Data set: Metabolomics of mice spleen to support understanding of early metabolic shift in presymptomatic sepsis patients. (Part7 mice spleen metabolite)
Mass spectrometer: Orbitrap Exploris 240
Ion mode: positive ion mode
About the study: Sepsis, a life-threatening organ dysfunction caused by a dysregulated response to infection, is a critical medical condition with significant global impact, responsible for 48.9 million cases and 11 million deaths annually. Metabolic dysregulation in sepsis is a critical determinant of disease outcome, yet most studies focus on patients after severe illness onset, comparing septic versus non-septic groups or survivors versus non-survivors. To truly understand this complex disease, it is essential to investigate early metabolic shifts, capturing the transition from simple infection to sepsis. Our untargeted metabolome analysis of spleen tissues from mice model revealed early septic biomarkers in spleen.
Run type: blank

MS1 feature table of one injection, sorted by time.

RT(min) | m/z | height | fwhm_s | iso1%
6.87 | 474.291 | 3.0e4 | 4 | -
6.87 | 600.698 | 3.0e4 | 3 | -
6.88 | 109.101 | 4.1e5 | 5 | -
6.88 | 335.223 | 2.7e5 | 3 | -
6.88 | 548.328 | 1.6e5 | 3 | -
6.88 | 187.133 | 1.5e5 | 5 | -
6.88 | 210.089 | 1.4e5 | 4 | -
6.88 | 364.225 | 1.3e5 | 3 | -
6.88 | 318.196 | 1.2e5 | 3 | -
6.88 | 255.120 | 1.1e5 | 5 | -
6.88 | 242.115 | 1.0e5 | 4 | -
6.88 | 287.149 | 1.0e5 | 27 | -
6.88 | 111.044 | 7.0e4 | 13 | -
6.88 | 193.083 | 6.5e4 | 5 | -
6.88 | 216.159 | 5.1e4 | 3 | -
6.88 | 67.054 | 4.4e4 | 7 | -
6.88 | 246.134 | 3.0e4 | 4 | -
6.89 | 258.134 | 1.6e5 | 3 | -
6.89 | 348.150 | 1.3e5 | 3 | -
6.89 | 394.244 | 3.8e4 | 3 | -
6.90 | 372.259 | 1.9e5 | 4 | -
6.90 | 112.112 | 1.7e5 | 3 | -
6.90 | 127.112 | 9.7e4 | 5 | -
6.90 | 163.039 | 6.1e4 | 20 | -
6.90 | 83.049 | 4.0e4 | 48 | -
6.90 | 203.053 | 4.0e4 | 61 | -
6.90 | 253.105 | 3.5e4 | 30 | -
6.90 | 243.195 | 3.4e4 | 83 | -
6.91 | 283.105 | 2.7e5 | 3 | -
6.91 | 386.238 | 1.6e5 | 3 | -
6.91 | 237.170 | 1.3e5 | 9 | -
6.91 | 181.086 | 5.7e4 | 4 | -
6.91 | 490.322 | 5.1e4 | 4 | -
6.91 | 106.086 | 4.3e4 | 61 | -
6.91 | 257.137 | 4.1e4 | 7 | -
6.91 | 332.860 | 4.0e4 | 34 | -
6.91 | 177.091 | 4.0e4 | 4 | -
6.91 | 472.781 | 3.7e4 | 38 | -
6.91 | 255.157 | 3.2e4 | 7 | -
6.92 | 348.722 | 4.1e5 | 3 | 33
6.92 | 173.081 | 1.8e5 | 3 | -
6.92 | 234.134 | 1.3e5 | 3 | -
6.92 | 230.183 | 6.2e4 | 342 | -
6.92 | 339.142 | 5.5e4 | 3 | -
6.92 | 239.089 | 5.5e4 | 10 | -
6.92 | 111.055 | 4.2e4 | 148 | -
6.92 | 163.075 | 3.8e4 | 8 | -
6.92 | 80.948 | 3.8e4 | 31 | -
6.94 | 299.149 | 5.6e4 | 5 | -
6.95 | 298.163 | 2.4e5 | 3 | -
6.95 | 201.112 | 1.7e5 | 3 | -
6.95 | 258.170 | 1.6e5 | 3 | -
6.95 | 243.122 | 6.9e4 | 19 | -
6.96 | 370.736 | 3.2e5 | 3 | 45
6.96 | 272.197 | 3.1e5 | 3 | -
6.96 | 740.464 | 2.8e5 | 3 | -
6.96 | 416.285 | 1.2e5 | 4 | -
6.96 | 223.094 | 8.0e4 | 7 | -
6.96 | 190.077 | 6.8e4 | 48 | -
6.96 | 210.149 | 5.0e4 | 5 | -
6.97 | 115.075 | 3.5e5 | 4 | -
6.97 | 182.190 | 2.8e5 | 3 | -
6.97 | 933.346 | 2.0e5 | 3 | -
6.97 | 199.095 | 1.1e5 | 6 | -
6.97 | 177.112 | 9.2e4 | 4 | -
6.97 | 934.698 | 9.0e4 | 3 | -
6.97 | 216.100 | 7.9e4 | 7 | -
6.97 | 134.959 | 5.5e4 | 24 | -
6.97 | 248.126 | 4.3e4 | 3 | -
6.97 | 133.962 | 4.3e4 | 45 | -
6.98 | 933.525 | 1.8e5 | 5 | -
6.98 | 430.265 | 1.5e5 | 3 | -
6.98 | 933.581 | 1.2e5 | 5 | -
6.98 | 213.147 | 9.2e4 | 4 | -
6.98 | 151.075 | 8.3e4 | 5 | -
6.98 | 260.186 | 7.3e4 | 5 | -
6.98 | 166.086 | 6.1e4 | 37 | -
6.98 | 242.175 | 5.8e4 | 3 | -
6.98 | 936.994 | 5.2e4 | 7 | -
6.98 | 198.149 | 4.9e4 | 8 | -
6.98 | 240.159 | 4.8e4 | 7 | -
6.98 | 366.865 | 4.7e4 | 29 | -
6.98 | 212.165 | 3.7e4 | 5 | -
6.98 | 223.154 | 3.4e4 | 5 | -
6.99 | 933.406 | 2.8e5 | 3 | -
6.99 | 933.288 | 2.5e5 | 3 | -
6.99 | 392.749 | 2.3e5 | 3 | -
6.99 | 933.464 | 1.9e5 | 4 | -
6.99 | 281.196 | 1.4e5 | 7 | -
6.99 | 784.491 | 1.4e5 | 3 | -
6.99 | 933.229 | 1.1e5 | 3 | -
6.99 | 180.102 | 5.5e4 | 19 | -
6.99 | 125.060 | 4.7e4 | 47 | -
6.99 | 296.899 | 4.0e4 | 5 | -
6.99 | 149.972 | 3.8e4 | 7 | -
6.99 | 192.972 | 3.8e4 | 51 | -
7.00 | 342.189 | 1.9e5 | 3 | -
7.00 | 933.642 | 1.6e5 | 5 | -
7.00 | 934.758 | 1.0e5 | 4 | -
7.00 | 460.312 | 8.4e4 | 3 | -
7.00 | 152.969 | 4.4e4 | 7 | -
7.01 | 277.128 | 3.6e5 | 3 | -
7.01 | 252.207 | 3.5e5 | 3 | -
7.01 | 195.099 | 3.1e5 | 3 | -
7.01 | 299.110 | 2.2e5 | 2 | -
7.01 | 426.212 | 2.2e5 | 3 | -
7.01 | 294.155 | 1.8e5 | 3 | -
7.01 | 240.121 | 1.8e5 | 3 | -
7.01 | 414.762 | 1.2e5 | 3 | -
7.01 | 175.096 | 1.1e5 | 5 | -
7.01 | 155.070 | 9.7e4 | 5 | -
7.01 | 189.112 | 7.8e4 | 4 | -
7.01 | 352.160 | 7.1e4 | 3 | -
7.01 | 149.096 | 6.2e4 | 26 | -
7.01 | 448.291 | 4.8e4 | 4 | -
7.01 | 364.834 | 3.7e4 | 9 | -
7.02 | 227.212 | 3.3e5 | 3 | -
7.02 | 294.215 | 2.7e5 | 3 | -
7.02 | 209.041 | 2.0e5 | 3 | -
7.02 | 219.099 | 1.1e5 | 3 | -
7.02 | 828.517 | 1.1e5 | 3 | -
7.02 | 117.070 | 1.1e5 | 3 | -
7.02 | 157.086 | 1.0e5 | 13 | -
7.02 | 197.078 | 8.8e4 | 3 | -
7.02 | 88.039 | 5.8e4 | 172 | -
7.02 | 209.138 | 4.3e4 | 7 | -
7.02 | 294.866 | 3.8e4 | 7 | -
7.02 | 216.085 | 3.6e4 | 7 | -
7.02 | 177.127 | 3.5e4 | 7 | -
7.04 | 116.107 | 1.8e5 | 12 | -
7.04 | 231.159 | 9.3e4 | 6 | -
7.05 | 212.176 | 3.6e5 | 3 | -
7.05 | 266.223 | 2.7e5 | 3 | -
7.05 | 143.118 | 1.1e5 | 3 | -
7.05 | 249.170 | 8.4e4 | 4 | -
7.05 | 193.122 | 8.0e4 | 19 | -
7.05 | 251.126 | 6.2e4 | 11 | -
7.05 | 251.200 | 3.8e4 | 5 | -
7.06 | 141.091 | 2.5e5 | 20 | -
7.06 | 158.118 | 2.3e5 | 4 | -
7.06 | 213.110 | 1.7e5 | 4 | -
7.06 | 342.249 | 9.2e4 | 6 | -
7.06 | 325.222 | 8.9e4 | 5 | -
7.06 | 504.338 | 6.5e4 | 3 | -
7.07 | 228.159 | 1.0e5 | 4 | -
7.07 | 221.138 | 9.2e4 | 5 | -
7.07 | 181.084 | 8.3e4 | 6 | -
7.07 | 294.118 | 7.8e4 | 3 | -
7.07 | 217.068 | 7.7e4 | 53 | -
7.07 | 215.070 | 4.0e4 | 3 | -
7.08 | 339.228 | 1.8e5 | 3 | -
7.08 | 168.919 | 6.4e4 | 36 | -
7.08 | 113.071 | 5.3e4 | 88 | -
7.09 | 705.223 | 3.9e5 | 3 | -
7.09 | 939.961 | 3.2e5 | 4 | -
7.09 | 769.606 | 2.5e5 | 5 | -
7.09 | 848.164 | 1.5e5 | 5 | -
7.09 | 771.059 | 1.5e5 | 5 | -
7.09 | 848.365 | 1.2e5 | 4 | -
7.09 | 819.147 | 1.2e5 | 3 | -
7.09 | 818.947 | 1.1e5 | 4 | -
7.09 | 848.067 | 1.0e5 | 3 | -
7.09 | 103.050 | 5.5e4 | 94 | -
7.09 | 136.990 | 5.4e4 | 84 | -
7.09 | 329.005 | 4.3e4 | 7 | -
7.10 | 845.766 | 4.0e5 | 5 | 123
7.10 | 768.970 | 3.9e5 | 3 | -
7.10 | 769.517 | 3.1e5 | 3 | 73
7.10 | 705.140 | 2.9e5 | 3 | 69
7.10 | 846.467 | 2.7e5 | 5 | 43
7.10 | 769.699 | 1.9e5 | 3 | 62
7.10 | 705.390 | 1.7e5 | 3 | -
7.10 | 848.264 | 1.7e5 | 3 | -
7.10 | 704.973 | 1.6e5 | 3 | 133
7.10 | 566.428 | 1.6e5 | 3 | -
7.10 | 768.876 | 1.5e5 | 3 | -
7.10 | 851.359 | 1.3e5 | 3 | -
7.10 | 771.152 | 1.2e5 | 4 | -
7.10 | 770.969 | 1.0e5 | 5 | -
7.10 | 327.008 | 5.6e4 | 15 | -
7.10 | 772.697 | 5.1e4 | 3 | -
7.10 | 163.075 | 4.7e4 | 5 | -
7.11 | 245.138 | 2.9e5 | 3 | -
7.11 | 705.057 | 2.8e5 | 3 | -
7.11 | 285.131 | 1.7e5 | 3 | -
7.11 | 769.788 | 1.5e5 | 3 | -
7.11 | 207.099 | 1.3e5 | 4 | -
7.11 | 770.880 | 1.3e5 | 3 | -
7.11 | 939.516 | 1.2e5 | 3 | 231
7.11 | 851.659 | 1.1e5 | 3 | -
7.12 | 306.155 | 2.7e5 | 4 | -
7.12 | 343.136 | 2.0e5 | 3 | -
7.12 | 311.110 | 1.7e5 | 2 | -
7.12 | 939.739 | 1.7e5 | 5 | 173
7.12 | 940.295 | 1.4e5 | 5 | -
7.12 | 386.275 | 1.2e5 | 6 | -
7.12 | 229.107 | 1.2e5 | 4 | -
7.12 | 123.092 | 7.9e4 | 61 | -
7.12 | 129.052 | 7.0e4 | 35 | -
7.12 | 144.102 | 6.6e4 | 81 | -
7.12 | 267.121 | 5.9e4 | 15 | -
7.14 | 184.133 | 2.2e5 | 5 | -
7.14 | 298.877 | 8.2e4 | 47 | -
7.14 | 248.900 | 7.9e4 | 99 | -
7.15 | 269.136 | 3.3e5 | 4 | -
7.15 | 301.162 | 3.2e5 | 3 | -
7.15 | 277.141 | 2.7e5 | 3 | -
7.15 | 128.107 | 2.3e5 | 5 | -
7.15 | 114.066 | 6.9e4 | 19 | -
7.16 | 186.149 | 3.0e5 | 3 | -
7.16 | 168.138 | 2.0e5 | 5 | -
7.16 | 430.301 | 1.2e5 | 3 | -
7.16 | 146.081 | 1.2e5 | 234 | -
7.16 | 246.170 | 9.0e4 | 12 | -
7.16 | 240.158 | 8.9e4 | 4 | -
7.16 | 119.085 | 8.9e4 | 7 | -
7.16 | 175.090 | 8.7e4 | 20 | -
7.17 | 208.131 | 1.6e5 | 3 | -
7.17 | 97.065 | 1.3e5 | 48 | -
7.17 | 88.112 | 8.7e4 | 40 | -
7.17 | 378.813 | 6.6e4 | 52 | -
7.18 | 107.085 | 4.0e5 | 7 | -
7.18 | 169.122 | 3.2e5 | 7 | -
7.18 | 191.104 | 2.6e5 | 5 | -
7.18 | 830.356 | 2.5e5 | 3 | -
7.18 | 163.075 | 2.1e5 | 5 | -
7.18 | 830.656 | 1.7e5 | 3 | -
7.18 | 113.096 | 1.3e5 | 8 | -
7.19 | 72.081 | 1.5e5 | 51 | -
7.20 | 158.118 | 7.1e4 | 3 | -
7.21 | 228.149 | 3.6e5 | 3 | -
7.21 | 434.275 | 3.4e5 | 3 | -
7.21 | 117.091 | 2.6e5 | 7 | -
7.21 | 207.099 | 1.6e5 | 9 | -
7.21 | 320.170 | 1.5e5 | 3 | -
7.21 | 197.117 | 1.5e5 | 20 | -
7.21 | 474.327 | 9.2e4 | 3 | -
7.21 | 255.122 | 9.1e4 | 5 | -
7.21 | 236.072 | 8.9e4 | 69 | -
7.21 | 139.075 | 8.6e4 | 35 | -
7.21 | 90.091 | 8.5e4 | 66 | -
7.21 | 70.065 | 7.1e4 | 49 | -
7.22 | 233.115 | 3.6e5 | 3 | -
7.22 | 262.218 | 3.1e5 | 3 | -
7.22 | 665.419 | 2.8e5 | 3 | -
7.22 | 207.159 | 2.8e5 | 7 | -
7.22 | 211.133 | 2.2e5 | 55 | -
7.22 | 215.128 | 1.6e5 | 6 | -
7.22 | 175.133 | 1.3e5 | 5 | -
7.22 | 131.961 | 9.7e4 | 30 | -
7.22 | 233.175 | 8.4e4 | 4 | -
7.23 | 101.060 | 3.9e5 | 8 | -
7.23 | 145.101 | 2.0e5 | 3 | -
7.23 | 215.093 | 1.1e5 | 353 | -
7.23 | 444.807 | 8.2e4 | 13 | -
7.23 | 149.961 | 6.6e4 | 3 | -
7.25 | 687.432 | 2.8e5 | 3 | 69
7.25 | 98.984 | 2.8e5 | 3 | -
7.25 | 235.154 | 2.1e5 | 5 | -
7.25 | 246.206 | 2.1e5 | 3 | -
7.25 | 131.107 | 1.8e5 | 4 | -
7.25 | 181.122 | 1.7e5 | 20 | -
7.25 | 257.137 | 1.1e5 | 6 | -
7.25 | 239.126 | 8.9e4 | 23 | -
7.26 | 198.149 | 1.1e5 | 4 | -
7.26 | 83.060 | 1.1e5 | 80 | -
7.26 | 295.152 | 9.7e4 | 3 | -
7.26 | 255.232 | 7.8e4 | 217 | -
7.27 | 198.185 | 3.9e5 | 3 | -
7.27 | 731.961 | 1.4e5 | 3 | -
7.27 | 278.888 | 1.1e5 | 64 | -
7.27 | 450.825 | 8.3e4 | 20 | -
7.27 | 163.112 | 7.7e4 | 16 | -
7.27 | 295.211 | 7.4e4 | 3 | -
7.28 | 133.065 | 3.4e5 | 3 | -
7.28 | 201.089 | 3.4e5 | 3 | -
7.28 | 193.122 | 2.8e5 | 4 | -
7.28 | 142.123 | 2.7e5 | 3 | -
7.28 | 753.474 | 2.4e5 | 4 | -
7.28 | 191.104 | 1.7e5 | 3 | -
7.28 | 180.102 | 1.0e5 | 7 | -
7.28 | 333.300 | 8.0e4 | 8 | -
7.29 | 171.102 | 4.1e5 | 5 | -
7.29 | 123.117 | 3.6e5 | 15 | -
7.29 | 460.780 | 8.8e4 | 32 | -
7.30 | 320.171 | 3.0e5 | 3 | -
7.30 | 141.102 | 1.3e5 | 37 | -
7.31 | 200.107 | 2.2e5 | 5 | -
7.31 | 243.123 | 1.8e5 | 3 | -
7.32 | 776.306 | 3.1e5 | 5 | -
7.32 | 154.123 | 2.8e5 | 4 | -
7.32 | 819.323 | 2.1e5 | 6 | -
7.33 | 173.117 | 4.0e5 | 5 | -
7.33 | 137.096 | 1.9e5 | 10 | -
7.36 | 111.080 | 1.3e5 | 7 | -
7.36 | 205.086 | 1.2e5 | 11 | -
7.37 | 200.074 | 2.8e5 | 3 | -
7.38 | 240.157 | 2.9e5 | 3 | -
7.38 | 87.044 | 2.7e5 | 5 | -
7.38 | 228.150 | 2.5e5 | 3 | -
7.40 | 85.065 | 3.4e5 | 3 | -
7.40 | 127.112 | 2.4e5 | 3 | -
7.42 | 187.133 | 3.5e5 | 5 | -
7.43 | 828.349 | 3.6e5 | 3 | -
7.43 | 88.968 | 2.0e5 | 20 | -
7.44 | 829.266 | 3.8e5 | 4 | -
7.44 | 739.598 | 3.4e5 | 3 | -
7.44 | 830.625 | 2.9e5 | 4 | -
7.45 | 828.268 | 3.8e5 | 4 | -
7.45 | 772.943 | 2.7e5 | 7 | -
7.47 | 84.960 | 1.8e5 | 18 | -
7.48 | 219.047 | 3.9e5 | 3 | -
7.49 | 155.143 | 3.5e5 | 3 | -
7.49 | 215.164 | 2.6e5 | 3 | -
7.51 | 167.107 | 3.9e5 | 19 | -
7.51 | 237.148 | 1.8e5 | 3 | -
7.51 | 121.101 | 1.7e5 | 10 | -
7.52 | 240.207 | 3.4e5 | 3 | -
7.53 | 293.196 | 3.7e5 | 5 | -
7.53 | 304.176 | 2.2e5 | 15 | -
7.53 | 100.076 | 2.2e5 | 17 | -
7.53 | 269.138 | 1.8e5 | 3 | -
7.54 | 215.128 | 2.0e5 | 3 | -
7.54 | 226.141 | 1.8e5 | 9 | -
7.54 | 179.107 | 1.5e5 | 10 | -
7.56 | 230.175 | 3.8e5 | 3 | -
7.56 | 552.337 | 3.1e5 | 3 | -
7.56 | 308.900 | 1.6e5 | 15 | -
7.59 | 315.134 | 4.0e5 | 3 | -
7.60 | 179.143 | 2.5e5 | 13 | -
7.60 | 215.164 | 2.0e5 | 10 | -
7.61 | 194.116 | 2.0e5 | 15 | -
7.61 | 161.133 | 1.8e5 | 3 | -
7.61 | 196.170 | 1.8e5 | 14 | -
7.62 | 238.179 | 3.6e5 | 6 | -
7.62 | 217.143 | 3.0e5 | 6 | -
7.63 | 225.110 | 3.3e5 | 3 | -
7.63 | 198.185 | 1.6e5 | 3 | -
7.65 | 229.144 | 1.6e5 | 3 | -
7.65 | 237.148 | 1.4e5 | 7 | -
7.66 | 271.190 | 2.4e5 | 7 | -
7.66 | 232.191 | 2.2e5 | 6 | -
7.66 | 130.963 | 1.3e5 | 4 | -
7.67 | 187.133 | 3.7e5 | 4 | -
7.67 | 201.149 | 3.1e5 | 7 | -
7.67 | 209.115 | 3.0e5 | 3 | -
7.67 | 137.096 | 2.6e5 | 12 | -
7.67 | 311.183 | 2.2e5 | 5 | -
7.67 | 353.266 | 2.1e5 | 13 | -
7.67 | 173.117 | 1.9e5 | 5 | -
7.67 | 251.200 | 1.8e5 | 6 | -
7.67 | 239.164 | 1.7e5 | 14 | -
7.67 | 308.936 | 1.4e5 | 9 | -
7.69 | 536.406 | 2.6e5 | 3 | -
7.70 | 239.128 | 2.5e5 | 3 | -
7.70 | 381.298 | 2.3e5 | 13 | -
7.70 | 169.086 | 1.7e5 | 16 | -
7.70 | 185.154 | 1.5e5 | 7 | -
7.70 | 304.248 | 1.3e5 | 3 | -
7.71 | 436.254 | 2.3e5 | 3 | -
7.71 | 253.180 | 1.7e5 | 3 | -
7.72 | 682.290 | 3.3e5 | 6 | -
7.72 | 245.100 | 1.9e5 | 15 | -
7.73 | 200.164 | 4.1e5 | 3 | -
7.73 | 198.185 | 3.3e5 | 3 | -
7.73 | 183.138 | 2.5e5 | 8 | -
7.73 | 259.190 | 2.5e5 | 6 | -
7.73 | 256.191 | 2.2e5 | 5 | -
7.76 | 246.222 | 3.9e5 | 5 | -
7.76 | 97.101 | 3.7e5 | 4 | -
7.76 | 129.091 | 2.8e5 | 3 | -
7.76 | 121.101 | 2.8e5 | 5 | -
7.77 | 203.086 | 3.9e5 | 13 | -
7.77 | 115.075 | 2.7e5 | 9 | -
7.78 | 123.080 | 2.4e5 | 28 | -
7.80 | 255.195 | 1.9e5 | 3 | -
7.80 | 211.133 | 1.7e5 | 13 | -
7.81 | 195.138 | 3.5e5 | 13 | -
7.81 | 241.178 | 3.1e5 | 3 | -
7.81 | 217.143 | 2.6e5 | 5 | -
7.82 | 269.175 | 2.7e5 | 5 | -
7.83 | 966.123 | 3.5e5 | 3 | -
7.83 | 87.077 | 1.6e5 | 3 | -
7.83 | 212.165 | 1.5e5 | 6 | -
7.84 | 260.222 | 3.5e5 | 3 | -
7.84 | 183.138 | 3.0e5 | 7 | -
7.84 | 966.372 | 2.7e5 | 3 | -
7.84 | 391.209 | 2.2e5 | 5 | -
7.85 | 201.148 | 3.2e5 | 3 | -
7.85 | 100.076 | 2.7e5 | 7 | -
7.85 | 442.337 | 1.8e5 | 3 | -
7.86 | 137.132 | 3.3e5 | 3 | -
7.86 | 185.154 | 2.7e5 | 3 | -
7.86 | 99.044 | 2.0e5 | 6 | -
7.86 | 226.142 | 1.3e5 | 4 | -
7.87 | 102.091 | 3.3e5 | 5 | -
7.87 | 226.952 | 2.0e5 | 78 | -
7.87 | 281.174 | 1.8e5 | 10 | -
7.88 | 268.238 | 2.3e5 | 4 | -
7.88 | 191.143 | 1.5e5 | 5 | -
